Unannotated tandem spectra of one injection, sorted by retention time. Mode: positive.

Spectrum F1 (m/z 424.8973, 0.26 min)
ions = {350.1738: 0.03, 311.0029: 0.05, 288.9224: 0.32, 220.9352: 0.63, 190.0925: 0.03, 160.0358: 0.03, 119.9857: 0.03, 103.0802: 0.03, 90.9768: 1.00, 53.0375: 0.02, 50.0194: 0.02}

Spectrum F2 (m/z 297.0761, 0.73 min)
ions = {297.0763: 1.00, 275.0969: 0.11, 258.9140: 0.05, 168.0708: 0.05, 167.1404: 0.05, 117.8796: 0.05, 102.9703: 0.11, 84.9599: 1.00}

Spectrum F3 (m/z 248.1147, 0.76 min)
ions = {248.1146: 1.00, 230.1047: 0.13, 225.9152: 0.06, 217.0966: 0.07, 192.9100: 0.08, 174.9012: 0.05, 91.8676: 0.05, 84.9600: 0.11, 70.0656: 0.04}

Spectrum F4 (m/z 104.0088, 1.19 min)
ions = {99.0034: 0.12, 97.0077: 1.00, 95.0492: 0.02, 84.9600: 0.10, 78.9973: 0.26, 60.9870: 0.13, 58.0657: 0.05, 56.9653: 0.04}

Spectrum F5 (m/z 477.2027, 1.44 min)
ions = {338.7751: 0.02, 318.1058: 0.02, 317.1026: 0.29, 300.0952: 0.04, 299.0919: 1.00, 289.1074: 0.05, 281.0808: 0.12, 271.0966: 0.21, 253.0858: 0.04, 234.1803: 0.02, 133.0338: 0.02, 130.0074: 0.02, 112.0553: 0.02, 102.9704: 0.04, 84.9599: 0.45}

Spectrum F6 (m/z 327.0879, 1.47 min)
ions = {327.0872: 0.26, 304.0714: 0.11, 268.0521: 0.11, 257.9927: 0.06, 250.0404: 0.07, 244.0150: 0.10, 227.0068: 0.09, 226.0039: 1.00, 153.1150: 0.11, 150.9882: 0.07, 149.0126: 0.09, 125.1202: 0.13, 112.9557: 0.07, 70.0654: 0.07}

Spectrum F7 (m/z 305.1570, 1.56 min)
ions = {305.1575: 1.00, 283.1147: 0.08, 91.8700: 0.05, 90.9772: 0.10, 59.9241: 0.05, 50.9669: 0.05}

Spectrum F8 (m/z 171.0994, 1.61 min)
ions = {171.0996: 0.77, 148.9772: 1.00, 144.0337: 0.03, 130.9666: 0.35, 125.9612: 0.19, 125.0967: 0.03, 107.9504: 0.17, 89.9451: 0.02, 89.9401: 0.16, 86.0965: 0.02, 72.9375: 0.02, 71.9297: 0.04, 70.0655: 0.02}

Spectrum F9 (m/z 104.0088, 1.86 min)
ions = {99.0035: 0.11, 97.0078: 1.00, 84.9599: 0.09, 78.9974: 0.28, 60.9870: 0.16, 58.0657: 0.06, 56.9653: 0.05}

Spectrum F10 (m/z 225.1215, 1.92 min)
ions = {225.1242: 1.00, 219.7380: 0.08, 112.7152: 0.07, 92.7380: 0.07, 86.0969: 0.09, 58.0910: 0.06, 52.2427: 0.06, 50.6139: 0.05}

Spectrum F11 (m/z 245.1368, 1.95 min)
ions = {245.1363: 1.00, 227.1179: 0.13, 187.0973: 0.07, 181.0971: 0.07, 165.0045: 0.03, 142.9992: 0.03, 112.8892: 0.03, 111.0730: 0.03, 85.0288: 0.24, 79.9637: 0.03, 58.9989: 0.03}

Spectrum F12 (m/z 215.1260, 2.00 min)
ions = {215.1257: 1.00, 176.9387: 0.15, 158.9280: 0.10, 157.0262: 0.21, 102.9705: 0.05, 84.9600: 0.12, 61.0076: 0.03}

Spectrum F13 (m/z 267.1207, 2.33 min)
ions = {267.1206: 1.00, 257.0800: 0.09, 249.8684: 0.02, 249.1111: 0.03, 221.1152: 0.03, 209.0788: 0.39, 191.0678: 0.06, 179.1046: 0.19, 123.0416: 0.08, 120.9817: 0.02, 102.9704: 0.05, 91.8671: 0.02, 84.9600: 0.36, 70.0655: 0.05, 51.0193: 0.01}

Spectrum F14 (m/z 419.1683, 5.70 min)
ions = {409.1566: 0.10, 391.1468: 1.00, 373.1352: 0.12, 355.1191: 0.05, 231.7998: 0.06, 225.8699: 0.06, 193.1349: 0.07, 129.1145: 0.05, 125.8792: 0.05, 124.9569: 0.06}

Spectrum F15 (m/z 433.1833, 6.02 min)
ions = {423.1726: 0.11, 406.1695: 0.09, 405.1618: 1.00, 387.1521: 0.11, 216.9581: 0.06, 78.0644: 0.05, 72.0995: 0.06, 54.9079: 0.04}

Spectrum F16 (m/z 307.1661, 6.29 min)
ions = {266.1811: 0.23, 265.1777: 1.00, 264.1636: 0.02, 223.0724: 0.03, 209.0563: 0.02, 171.0047: 0.03, 169.0087: 0.02, 150.9984: 0.19, 125.0191: 0.08, 109.1014: 0.04, 95.0860: 0.05, 85.1013: 0.03, 83.0857: 0.02, 81.0702: 0.03, 71.0859: 0.05, 69.0704: 0.05, 57.0704: 0.06, 55.0548: 0.03}

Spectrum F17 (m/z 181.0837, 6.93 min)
ions = {181.0839: 0.24, 175.0284: 0.07, 140.0689: 0.07, 139.9883: 0.24, 134.0130: 0.05, 123.0417: 0.37, 116.9720: 1.00, 116.0021: 0.11, 98.9612: 0.08, 97.9911: 0.14, 57.9354: 0.08, 56.9654: 0.28, 51.9027: 0.05}

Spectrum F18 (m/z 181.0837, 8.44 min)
ions = {181.0842: 0.06, 148.9615: 0.04, 140.0684: 0.02, 139.9880: 0.29, 123.9678: 0.02, 123.0806: 0.03, 123.0415: 0.10, 116.9721: 1.00, 113.9631: 0.02, 98.9615: 0.08, 57.9354: 0.05, 56.9654: 0.03}

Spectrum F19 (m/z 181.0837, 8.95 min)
ions = {181.0855: 0.05, 165.9068: 0.03, 148.9621: 0.04, 139.9880: 0.23, 123.0804: 0.06, 123.0418: 0.14, 116.9720: 1.00, 98.9615: 0.04, 98.0481: 0.03, 56.9653: 0.03}

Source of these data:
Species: Pseudomonas psychrophila
MS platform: Q Exactive
Preparation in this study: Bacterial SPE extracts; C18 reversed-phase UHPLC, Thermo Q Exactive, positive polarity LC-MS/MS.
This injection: method: C18 RP, positive, Q Exactive
Project: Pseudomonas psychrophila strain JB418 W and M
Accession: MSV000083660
